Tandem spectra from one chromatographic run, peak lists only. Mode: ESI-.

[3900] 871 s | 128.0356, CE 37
128.0359/100 61.1289/22 66.4915/16 73.5143/16 61.0639/16 103.5834/16 50.7423/15

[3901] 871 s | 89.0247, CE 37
89.0248/100

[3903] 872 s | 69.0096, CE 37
69.0097/100 54.9963/60 53.9355/59 60.7007/59 56.7039/54 56.4754/53

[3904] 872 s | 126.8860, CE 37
126.9053/100 127.0516/1

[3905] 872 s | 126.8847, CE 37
126.9054/100 127.0518/1

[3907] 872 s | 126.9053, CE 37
126.9054/100

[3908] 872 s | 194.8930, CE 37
126.9054/100 194.8929/3

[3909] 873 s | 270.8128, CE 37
126.9054/100

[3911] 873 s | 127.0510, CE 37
126.9055/100

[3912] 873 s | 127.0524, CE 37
126.9054/100

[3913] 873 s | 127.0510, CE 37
126.9054/100 127.0498/1

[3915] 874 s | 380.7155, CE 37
126.9054/100 380.7158/15

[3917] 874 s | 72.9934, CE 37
72.9935/100 53.3106/65

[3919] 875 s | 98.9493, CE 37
98.9494/100 82.9544/5 71.0367/1

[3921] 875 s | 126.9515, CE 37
126.9054/100 127.0485/1

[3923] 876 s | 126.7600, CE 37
126.9054/100 127.0491/1

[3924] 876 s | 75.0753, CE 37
72.9933/100

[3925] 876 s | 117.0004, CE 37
73.0296/100 108.7731/15 97.0249/15

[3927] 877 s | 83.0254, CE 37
83.0254/100 59.0461/5 77.0314/4

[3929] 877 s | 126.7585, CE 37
126.9055/100 127.0519/1

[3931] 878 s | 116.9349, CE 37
116.9349/100 73.0298/22 86.9338/5 69.9717/5

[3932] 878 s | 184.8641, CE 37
126.9054/100 184.8642/32 72.3608/6 156.3944/3 73.1503/3 81.5802/3 61.6371/2 55.3163/2

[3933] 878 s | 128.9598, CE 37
84.1092/100 55.8238/97 66.9852/94

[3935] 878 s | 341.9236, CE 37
126.9054/100 71.2303/6 71.2343/4 53.5576/2

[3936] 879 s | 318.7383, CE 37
318.7387/100 126.9055/28 196.0907/5 206.2006/4

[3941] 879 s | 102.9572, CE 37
59.0139/100 57.0345/3 90.1223/3 58.0858/3

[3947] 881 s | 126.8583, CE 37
126.9055/100

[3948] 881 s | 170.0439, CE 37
102.0562/100 62.0462/4 83.3786/4 167.1951/4 75.3546/4

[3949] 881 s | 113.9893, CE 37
88.0602/100 87.2382/84 62.9201/80

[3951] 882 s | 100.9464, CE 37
100.9463/100 84.9514/4

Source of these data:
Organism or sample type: Mus musculus
Acquired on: Thermo Q Exactive Plus Orbitrap
This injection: time: 60 min after glutamine; material: primary hepatocytes; genotype: wild type; treatment: 5 mM glutamine resupply after glutamine-free medium; chromatography: Other; HILICpak VT50 2D column (150 mm x 2.0 mm, 5 µm particle size, Shodex, Japan)
Data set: GLS2KO vs WT mouse hepatocytes
